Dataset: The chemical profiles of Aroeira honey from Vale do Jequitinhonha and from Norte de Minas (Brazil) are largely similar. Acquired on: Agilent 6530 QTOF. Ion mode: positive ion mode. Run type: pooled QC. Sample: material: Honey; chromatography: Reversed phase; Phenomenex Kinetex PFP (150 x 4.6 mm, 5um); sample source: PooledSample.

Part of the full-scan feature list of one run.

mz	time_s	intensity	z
105.070	540	1.7e3	-
109.102	540	1.6e3	-
149.061	540	1.5e3	-
221.113	540	1.4e3	-
127.007	540	1.3e3	-
121.101	540	1.1e3	-
245.136	541	2.3e3	-
261.116	541	1.6e3	-
271.084	541	1.3e3	-
387.161	541	1.3e3	-
333.144	542	4.6e3	-
123.117	542	1.5e3	-
133.100	542	1.3e3	-
321.096	542	1.2e3	-
363.162	542	3.1e3	-
281.138	542	1.4e3	-
347.084	543	1.5e3	-
317.120	543	1.2e3	-
329.113	543	1.2e3	-
161.061	543	1.2e3	-
331.135	543	1.8e3	-
285.161	543	1.7e3	-
265.025	543	1.2e3	-
299.102	544	4.5e3	1
186.149	544	1.4e3	-
279.160	544	1.3e3	-
441.803	544	1.2e3	-
391.285	544	1.6e3	-
275.147	545	2.3e3	-
120.082	545	2.1e3	-
284.103	545	1.8e3	-
195.092	546	3.2e3	-
215.125	546	1.9e3	-
339.167	546	1.7e3	-
141.957	546	1.5e3	-
199.028	546	1.2e3	-
134.940	546	1.2e3	-
267.120	546	2.9e3	-
167.107	546	1.6e3	-
149.096	546	1.3e3	-
201.121	546	1.1e3	-
366.117	547	2.6e3	1
359.131	547	2.4e3	-
381.141	547	2.0e3	-
445.795	547	1.4e3	-
345.144	547	1.2e3	-
372.160	547	1.1e3	-
488.155	547	2.6e3	-
188.070	547	1.2e3	-
357.115	547	1.1e3	-
344.136	548	2.3e3	-
123.099	548	1.9e3	-
329.170	548	1.4e3	-
232.134	548	2.7e3	-
357.120	548	1.4e3	-
315.155	548	1.2e3	-
361.139	548	1.1e3	-
455.152	549	3.0e3	-
223.096	549	2.2e3	-
377.141	549	1.6e3	-
105.033	549	1.2e3	-
176.986	549	2.2e3	-
121.064	549	2.1e3	-
379.151	550	2.9e3	-
334.104	550	1.6e3	-
357.208	550	1.3e3	-
149.056	550	1.3e3	-
377.148	550	1.3e3	-
103.054	550	1.1e3	-
249.092	550	2.9e3	-
243.091	550	2.3e3	-
365.129	550	2.0e3	-
277.094	550	1.7e3	-
553.270	550	1.5e3	-
381.114	550	1.5e3	-
151.041	550	1.3e3	-
405.166	550	1.2e3	-
133.101	550	1.2e3	-
409.151	550	1.1e3	-
551.251	550	1.1e3	-
239.112	551	4.4e3	-
191.074	551	4.2e3	-
387.169	551	3.9e3	-
111.080	551	3.9e3	-
143.001	551	3.9e3	-
597.295	551	2.8e3	1
207.115	551	1.8e3	-
193.109	551	1.7e3	-
266.070	551	1.7e3	-
191.112	551	1.7e3	-
307.071	551	1.5e3	-
581.265	551	1.5e3	-
127.037	551	1.3e3	-
365.227	551	1.3e3	-
533.261	551	1.3e3	-
309.093	551	1.2e3	-
144.077	551	1.2e3	-
199.117	551	4.8e3	-
509.172	551	4.5e3	1
109.101	551	4.5e3	-
271.064	551	4.5e3	1
253.052	551	4.2e3	-
227.096	551	4.2e3	-
208.123	551	4.0e3	2
259.122	551	3.4e3	1
431.207	551	3.0e3	1
281.045	551	2.8e3	-
263.130	551	2.7e3	-
565.108	551	2.7e3	-
225.057	551	2.6e3	-
105.070	551	2.5e3	-
393.122	551	2.4e3	-
399.260	551	2.3e3	1
541.223	551	2.2e3	-
514.214	551	2.2e3	1
221.103	551	2.2e3	-
223.064	551	2.1e3	-
541.110	551	2.1e3	-
401.250	551	2.0e3	-
383.298	551	2.0e3	1
290.091	551	1.9e3	-
543.107	551	1.8e3	-
111.011	551	1.8e3	-
240.114	551	1.7e3	-
241.108	551	1.7e3	-
547.130	551	1.6e3	-
237.079	551	1.6e3	-
357.148	551	1.5e3	-
321.091	551	1.5e3	-
123.115	551	1.5e3	-
465.234	551	1.5e3	-
579.082	551	1.4e3	-
430.200	551	1.4e3	-
527.225	551	1.3e3	-
542.104	551	1.3e3	-
599.069	551	1.3e3	-
497.237	551	1.2e3	-
598.073	551	1.2e3	-
247.057	551	1.1e3	-
305.158	551	1.1e3	-
243.023	552	3.2e3	-
245.063	552	2.6e3	-
325.026	552	1.6e3	-
105.046	552	1.6e3	-
331.062	552	1.5e3	-
267.066	552	1.5e3	-
124.991	552	1.4e3	-
465.188	552	1.4e3	-
573.144	552	1.4e3	-
469.133	552	1.3e3	-
285.054	552	1.3e3	-
577.090	552	1.2e3	-
108.995	552	1.2e3	-
139.006	552	1.1e3	-
248.097	552	2.0e3	-
119.086	552	1.8e3	-
388.171	552	1.5e3	-
108.084	552	1.5e3	-
291.082	552	1.5e3	-
439.234	552	1.4e3	-
323.109	552	1.3e3	-
123.080	552	1.1e3	-
123.011	552	1.1e3	-
308.132	553	2.5e3	-
318.109	553	1.5e3	-
315.147	553	1.2e3	-
371.176	554	2.4e3	-
321.096	554	1.1e3	-
353.118	554	1.1e3	-
228.102	555	1.7e3	-
359.158	555	1.6e3	-
141.958	555	1.4e3	-
234.147	555	1.2e3	-
258.112	555	2.9e3	-
259.113	555	1.8e3	-
345.149	555	1.4e3	-
333.148	555	1.3e3	-
167.107	555	1.2e3	-
285.124	556	4.8e3	-
362.197	556	1.7e3	-
149.059	556	1.4e3	-
265.024	556	1.3e3	-
287.103	556	5.0e3	-
334.107	556	2.1e3	-
261.128	556	1.6e3	-
193.140	556	1.4e3	-
441.802	556	1.4e3	1
261.054	556	1.2e3	-
294.138	556	1.1e3	-
144.066	557	5.0e3	-
289.162	557	4.2e3	-
411.162	557	3.4e3	-
271.086	557	3.1e3	-
319.174	557	2.7e3	-
347.084	557	1.3e3	-
121.099	557	1.1e3	-
215.081	557	4.7e3	-
169.076	557	2.2e3	-
336.108	557	1.7e3	-
109.069	557	1.2e3	-
267.112	557	1.1e3	-
329.114	557	1.1e3	-
144.100	557	1.1e3	-
118.918	558	2.5e3	-
513.162	558	1.2e3	-
267.061	558	1.2e3	-
216.128	558	1.1e3	-
337.092	558	2.0e3	-
303.137	559	2.4e3	-
188.070	559	1.9e3	-
264.122	559	1.1e3	-
139.075	559	1.5e3	-
158.152	559	1.3e3	-
132.080	559	1.2e3	-
307.175	560	2.3e3	-
217.101	560	1.9e3	-
265.001	560	4.1e3	-
389.176	560	1.9e3	-
244.045	560	1.8e3	-
108.056	560	1.3e3	-
107.049	561	4.6e3	-
265.004	561	4.3e3	-
399.040	561	4.1e3	-
249.025	561	3.3e3	1
153.029	561	2.9e3	-
359.158	561	2.0e3	-
547.201	561	1.9e3	-
175.006	561	1.6e3	-
163.979	561	1.4e3	-
177.996	561	1.4e3	-
383.066	561	1.3e3	-
276.955	561	1.3e3	-
226.983	561	1.1e3	-
191.001	561	3.8e3	-
286.200	561	2.9e3	-
251.015	561	2.5e3	-
421.021	561	2.4e3	-
427.038	561	2.1e3	-
275.997	561	2.0e3	-
147.983	561	2.0e3	-
365.104	561	1.9e3	-
111.044	561	1.8e3	-
204.011	561	1.6e3	-
105.044	561	1.4e3	-
439.157	561	1.3e3	-
317.114	561	1.2e3	-
358.150	561	1.2e3	-
275.139	561	1.1e3	-
385.050	562	2.5e3	-
483.149	562	1.3e3	-
279.021	562	1.3e3	-
172.062	562	1.2e3	-
260.022	562	1.1e3	-
441.298	562	1.1e3	-
359.132	562	4.4e3	1
329.171	562	1.9e3	-
149.096	562	1.8e3	-
123.043	562	1.7e3	-
109.066	562	1.6e3	-
399.126	562	1.5e3	-
119.085	562	1.1e3	-
418.244	563	3.1e3	1
347.126	563	2.5e3	1
379.100	563	2.4e3	-
229.097	563	2.0e3	-
161.060	563	1.4e3	-
151.076	563	1.4e3	-
471.154	563	1.2e3	-
348.123	563	1.1e3	-
123.081	563	2.6e3	-
201.122	563	1.4e3	-
216.126	563	1.4e3	-
189.126	563	1.3e3	-
450.231	563	1.3e3	-
403.155	563	1.2e3	-
347.090	564	1.6e3	-
343.133	564	1.5e3	-
273.124	564	5.0e3	1
388.254	564	1.8e3	-
289.159	564	1.5e3	-
274.122	564	1.1e3	-
371.227	565	3.1e3	-
463.171	565	2.0e3	-
152.981	565	1.4e3	-
186.149	565	1.5e3	-
345.150	565	1.3e3	-
158.998	565	1.2e3	-
242.117	566	1.6e3	-
335.105	566	1.3e3	-
183.094	566	1.3e3	-
174.055	566	1.2e3	-
349.183	566	1.1e3	-
176.071	567	2.3e3	-
290.103	567	2.1e3	-
331.129	567	1.9e3	-
339.084	567	1.7e3	-
257.131	567	1.2e3	-
367.131	567	1.1e3	-
385.082	567	1.1e3	-
270.086	567	1.4e3	-
197.015	567	1.1e3	-
305.155	568	1.6e3	-
301.187	568	1.5e3	-
161.054	568	1.3e3	-
485.169	568	1.2e3	-
185.107	568	3.6e3	-
232.135	568	2.6e3	-
120.081	568	2.3e3	-
148.039	568	2.0e3	-
292.166	568	1.4e3	-
183.089	568	1.2e3	-
158.155	568	1.2e3	-
245.135	568	1.1e3	-
302.138	569	4.1e3	-
425.163	569	1.6e3	-
166.086	569	1.5e3	-
365.108	569	1.2e3	-
411.160	569	2.3e3	1
267.120	569	2.1e3	-
207.137	569	2.1e3	-
216.124	569	1.4e3	-
114.093	569	1.3e3	-
201.124	569	1.2e3	-
407.189	570	2.6e3	1
272.128	570	2.5e3	-
119.085	570	1.1e3	-
367.079	570	1.4e3	-
311.113	571	2.1e3	-
158.060	571	1.7e3	-
373.151	571	1.5e3	-
307.078	571	1.5e3	-
217.101	571	1.2e3	-
274.118	571	3.9e3	-
337.089	571	3.1e3	-
127.073	571	1.6e3	-
373.158	571	1.2e3	-
108.046	571	1.1e3	-
126.969	571	1.1e3	-
188.070	572	3.3e3	-
334.110	572	2.7e3	-
244.941	572	1.6e3	-
349.099	572	1.6e3	-
381.135	572	1.5e3	-
240.138	572	1.5e3	-
217.105	572	1.3e3	-
476.181	572	1.3e3	-
242.154	572	1.2e3	-
473.191	573	4.8e3	1
160.077	573	1.6e3	-
170.996	573	1.5e3	-
243.115	573	1.3e3	-
239.083	573	1.1e3	-
152.070	573	4.4e3	1
128.071	573	2.5e3	-
321.094	573	1.9e3	-
261.130	573	1.2e3	-
167.065	573	1.1e3	-
209.078	573	1.1e3	-
116.049	574	3.0e3	-
162.055	574	2.7e3	-
172.039	574	2.7e3	-
243.111	574	1.5e3	-
137.963	574	1.2e3	-
261.125	574	1.2e3	-
121.029	574	2.8e3	-
297.239	574	2.6e3	-
172.041	574	2.4e3	-
315.157	574	2.1e3	1
108.081	574	1.9e3	-
105.033	574	1.7e3	-
120.045	575	3.6e3	-
313.120	575	1.8e3	-
267.061	575	1.6e3	-
234.149	575	1.6e3	-
273.123	575	1.6e3	-
265.133	575	1.5e3	-
389.177	575	1.4e3	-
107.085	575	1.4e3	-
348.129	575	1.4e3	-
313.117	575	1.9e3	-
273.127	575	1.6e3	-
179.070	575	1.5e3	-
261.043	575	1.4e3	-
151.075	575	1.1e3	-
173.106	576	3.0e3	-
381.145	576	2.1e3	-
136.074	576	1.2e3	-
394.139	576	2.6e3	1
195.088	576	2.1e3	-
161.064	576	1.9e3	-
360.135	576	1.9e3	-
279.159	576	1.5e3	-
285.120	576	1.5e3	-
335.099	576	1.3e3	-
260.092	577	4.2e3	-
141.958	577	1.2e3	-
132.043	577	1.1e3	-
319.174	577	2.7e3	-
230.013	577	1.7e3	-
123.081	577	1.7e3	-
